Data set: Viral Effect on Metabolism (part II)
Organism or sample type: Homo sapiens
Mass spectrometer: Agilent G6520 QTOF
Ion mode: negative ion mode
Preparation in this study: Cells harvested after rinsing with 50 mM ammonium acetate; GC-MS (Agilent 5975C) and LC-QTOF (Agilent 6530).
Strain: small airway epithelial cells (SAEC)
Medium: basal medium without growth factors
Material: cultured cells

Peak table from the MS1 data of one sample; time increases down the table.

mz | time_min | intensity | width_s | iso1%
386.819 | 2.12 | 1.5e3 | 53 | -
354.854 | 2.12 | 1.5e3 | 94 | -
194.059 | 2.12 | 1.4e3 | 8 | -
204.914 | 2.12 | 1.4e3 | 14 | -
496.969 | 2.12 | 1.3e3 | 12 | -
254.218 | 2.13 | 1.6e3 | 7 | -
212.074 | 2.13 | 1.5e3 | 7 | -
185.153 | 2.15 | 2.1e3 | 32 | -
213.181 | 2.15 | 2.0e3 | 8 | -
90.987 | 2.15 | 1.8e3 | 21 | -
439.116 | 2.18 | 2.6e3 | 13 | -
504.232 | 2.18 | 2.5e3 | 10 | -
372.113 | 2.18 | 1.4e3 | 8 | -
575.267 | 2.18 | 1.4e3 | 6 | -
303.201 | 2.20 | 2.6e3 | 11 | -
319.152 | 2.20 | 2.3e3 | 6 | -
379.148 | 2.20 | 2.3e3 | 10 | -
531.297 | 2.20 | 2.2e3 | 6 | -
479.150 | 2.20 | 2.2e3 | 11 | -
215.039 | 2.20 | 2.1e3 | 33 | -
334.157 | 2.20 | 2.0e3 | 10 | -
228.073 | 2.20 | 1.9e3 | 10 | -
134.974 | 2.20 | 1.8e3 | 27 | -
551.210 | 2.20 | 1.8e3 | 9 | -
305.014 | 2.20 | 1.7e3 | 14 | -
200.989 | 2.20 | 1.6e3 | 7 | -
171.009 | 2.20 | 1.6e3 | 14 | -
613.310 | 2.20 | 1.6e3 | 7 | -
355.190 | 2.20 | 1.5e3 | 7 | -
138.941 | 2.20 | 1.5e3 | 128 | -
152.877 | 2.20 | 1.4e3 | 14 | -
369.128 | 2.20 | 1.4e3 | 9 | -
201.023 | 2.20 | 1.4e3 | 8 | -
395.250 | 2.20 | 1.3e3 | 14 | -
306.010 | 2.20 | 1.3e3 | 7 | -
341.106 | 2.22 | 2.3e3 | 19 | -
145.053 | 2.22 | 2.3e3 | 6 | -
479.063 | 2.22 | 2.1e3 | 10 | -
278.987 | 2.22 | 2.0e3 | 13 | -
324.204 | 2.22 | 1.7e3 | 10 | -
173.115 | 2.22 | 1.7e3 | 16 | -
201.112 | 2.22 | 1.7e3 | 11 | -
503.234 | 2.22 | 1.6e3 | 9 | -
451.075 | 2.22 | 1.6e3 | 12 | -
539.172 | 2.22 | 1.6e3 | 9 | -
493.075 | 2.22 | 1.5e3 | 10 | -
367.110 | 2.22 | 1.4e3 | 12 | -
411.131 | 2.22 | 1.4e3 | 10 | -
535.196 | 2.22 | 1.4e3 | 11 | -
609.346 | 2.22 | 1.3e3 | 5 | -
706.993 | 2.22 | 1.3e3 | 53 | -
461.102 | 2.22 | 1.3e3 | 8 | -
215.162 | 2.22 | 1.2e3 | 14 | -
378.160 | 2.23 | 2.6e3 | 9 | -
257.227 | 2.23 | 2.6e3 | 7 | -
285.264 | 2.23 | 2.5e3 | 23 | -
381.234 | 2.23 | 2.3e3 | 13 | -
239.200 | 2.23 | 2.2e3 | 19 | -
395.151 | 2.23 | 2.2e3 | 6 | -
365.260 | 2.23 | 2.0e3 | 6 | -
319.149 | 2.23 | 2.0e3 | 14 | -
307.014 | 2.23 | 1.7e3 | 17 | -
599.304 | 2.23 | 1.7e3 | 8 | -
397.223 | 2.23 | 1.7e3 | 8 | -
597.283 | 2.23 | 1.6e3 | 9 | -
187.132 | 2.23 | 1.5e3 | 12 | -
383.349 | 2.23 | 1.4e3 | 15 | -
161.042 | 2.23 | 1.3e3 | 6 | -
129.047 | 2.23 | 1.3e3 | 8 | -
166.025 | 2.23 | 1.3e3 | 7 | -
391.240 | 2.23 | 1.2e3 | 11 | -
169.960 | 2.25 | 2.3e3 | 16 | -
352.216 | 2.25 | 1.9e3 | 12 | -
280.990 | 2.25 | 1.8e3 | 15 | -
220.020 | 2.25 | 1.5e3 | 12 | -
394.151 | 2.25 | 1.4e3 | 9 | -
395.387 | 2.25 | 1.4e3 | 21 | -
134.007 | 2.25 | 1.3e3 | 13 | -
433.076 | 2.27 | 1.7e3 | 15 | -
465.302 | 2.27 | 1.6e3 | 11 | -
381.371 | 2.27 | 1.5e3 | 21 | -
325.024 | 2.27 | 1.4e3 | 7 | -
213.185 | 2.28 | 2.0e3 | 18 | -
131.034 | 2.28 | 1.6e3 | 7 | -
605.997 | 2.28 | 1.5e3 | 38 | -
383.205 | 2.28 | 1.2e3 | 7 | -
179.045 | 2.28 | 1.2e3 | 6 | -
866.007 | 2.30 | 1.9e3 | 16 | -
138.021 | 2.30 | 1.6e3 | 31 | -
115.041 | 2.30 | 1.5e3 | 18 | -
149.991 | 2.30 | 1.4e3 | 13 | -
110.995 | 2.30 | 1.4e3 | 12 | -
234.043 | 2.32 | 2.5e3 | 7 | -
242.217 | 2.32 | 2.0e3 | 18 | -
112.985 | 2.32 | 1.8e3 | 27 | -
291.100 | 2.33 | 2.3e3 | 14 | -
352.858 | 2.33 | 1.6e3 | 41 | -
270.247 | 2.33 | 1.5e3 | 10 | -
896.018 | 2.33 | 1.4e3 | 13 | -
691.975 | 2.33 | 1.4e3 | 16 | -
254.905 | 2.33 | 1.2e3 | 14 | -
1015.985 | 2.35 | 2.5e3 | 17 | 47
727.993 | 2.35 | 2.2e3 | 17 | -
129.053 | 2.35 | 1.7e3 | 18 | -
390.968 | 2.35 | 1.7e3 | 11 | -
116.072 | 2.35 | 1.6e3 | 22 | -
867.003 | 2.37 | 2.5e3 | 16 | -
379.233 | 2.37 | 2.3e3 | 9 | -
257.049 | 2.37 | 2.3e3 | 7 | -
127.004 | 2.37 | 1.8e3 | 19 | -
783.005 | 2.37 | 1.3e3 | 14 | -
1008.030 | 2.37 | 1.2e3 | 15 | -
254.221 | 2.38 | 2.1e3 | 16 | -
254.025 | 2.38 | 1.6e3 | 9 | -
693.970 | 2.38 | 1.5e3 | 9 | -
1031.979 | 2.38 | 1.5e3 | 18 | 78
840.005 | 2.38 | 1.4e3 | 8 | -
1010.029 | 2.38 | 1.3e3 | 20 | -
133.003 | 2.40 | 2.3e3 | 15 | -
129.091 | 2.40 | 1.9e3 | 36 | -
176.929 | 2.40 | 1.5e3 | 30 | -
204.913 | 2.40 | 1.4e3 | 17 | -
147.031 | 2.40 | 1.3e3 | 13 | -
187.097 | 2.42 | 2.6e3 | 20 | -
390.253 | 2.42 | 2.2e3 | 10 | -
138.944 | 2.42 | 1.3e3 | 9 | -
489.276 | 2.43 | 1.4e3 | 12 | -
463.288 | 2.43 | 1.3e3 | 17 | -
132.934 | 2.43 | 1.2e3 | 7 | -
434.291 | 2.45 | 2.2e3 | 14 | -
151.043 | 2.45 | 1.3e3 | 7 | -
315.249 | 2.48 | 1.3e3 | 10 | -
258.920 | 2.48 | 1.3e3 | 30 | -
894.943 | 2.53 | 2.5e3 | 8 | -
254.074 | 2.53 | 1.6e3 | 10 | -
269.044 | 2.55 | 1.8e3 | 57 | -
267.092 | 2.55 | 1.2e3 | 10 | -
267.031 | 2.58 | 1.3e3 | 34 | -
390.244 | 2.58 | 1.3e3 | 6 | -
196.995 | 2.60 | 2.4e3 | 10 | -
287.049 | 2.60 | 1.4e3 | 4 | -
178.985 | 2.60 | 1.4e3 | 104 | -
479.352 | 2.60 | 1.3e3 | 11 | -
258.923 | 2.62 | 1.4e3 | 16 | -
157.032 | 2.62 | 1.3e3 | 35 | -
305.037 | 2.62 | 1.2e3 | 15 | -
210.917 | 2.63 | 2.1e3 | 16 | -
327.018 | 2.65 | 1.6e3 | 5 | -
580.962 | 2.65 | 1.3e3 | 18 | -
196.999 | 2.67 | 2.2e3 | 5 | -
265.029 | 2.68 | 1.9e3 | 13 | -
287.045 | 2.68 | 1.4e3 | 14 | -
530.966 | 2.68 | 1.2e3 | 24 | -
594.962 | 2.70 | 2.6e3 | 27 | -
307.018 | 2.70 | 2.2e3 | 70 | -
409.276 | 2.70 | 2.0e3 | 22 | -
345.090 | 2.70 | 1.9e3 | 14 | -
285.256 | 2.70 | 1.8e3 | 6 | -
116.999 | 2.70 | 1.3e3 | 12 | -
395.261 | 2.72 | 1.7e3 | 9 | -
344.998 | 2.72 | 1.7e3 | 15 | -
316.063 | 2.72 | 1.5e3 | 45 | -
307.160 | 2.72 | 1.4e3 | 31 | -
233.003 | 2.73 | 2.5e3 | 5 | -
365.259 | 2.73 | 1.6e3 | 7 | -
261.126 | 2.73 | 1.2e3 | 11 | -
544.965 | 2.75 | 2.5e3 | 27 | -
215.040 | 2.75 | 2.2e3 | 15 | -
465.334 | 2.75 | 1.2e3 | 22 | -
480.971 | 2.77 | 1.7e3 | 31 | -
234.050 | 2.77 | 1.5e3 | 30 | -
418.247 | 2.77 | 1.2e3 | 13 | -
174.958 | 2.78 | 2.5e3 | 75 | -
430.974 | 2.78 | 2.3e3 | 38 | -
344.995 | 2.78 | 2.1e3 | 15 | -
459.305 | 2.80 | 1.4e3 | 54 | -
369.105 | 2.80 | 1.4e3 | 14 | -
294.982 | 2.80 | 1.2e3 | 16 | -
380.975 | 2.82 | 2.4e3 | 43 | -
248.055 | 2.82 | 2.2e3 | 27 | -
244.986 | 2.82 | 1.4e3 | 31 | -
394.975 | 2.83 | 2.6e3 | 48 | -
494.969 | 2.85 | 2.5e3 | 36 | -
423.294 | 2.85 | 1.4e3 | 32 | -
365.254 | 2.87 | 1.4e3 | 5 | -
248.050 | 2.88 | 2.5e3 | 6 | -
444.972 | 2.88 | 2.2e3 | 42 | -
339.195 | 2.88 | 2.0e3 | 29 | -
315.253 | 2.88 | 1.8e3 | 97 | -
352.857 | 2.88 | 1.4e3 | 95 | -
377.187 | 2.88 | 1.3e3 | 8 | -
194.986 | 2.90 | 1.8e3 | 82 | -
366.105 | 2.90 | 1.4e3 | 6 | -
285.256 | 2.92 | 1.6e3 | 9 | -
289.115 | 2.93 | 1.5e3 | 22 | -
279.134 | 2.93 | 1.4e3 | 32 | -
295.180 | 2.97 | 2.6e3 | 46 | -
254.076 | 2.98 | 1.9e3 | 108 | -
287.048 | 2.98 | 1.6e3 | 15 | -
145.034 | 2.98 | 1.5e3 | 109 | -
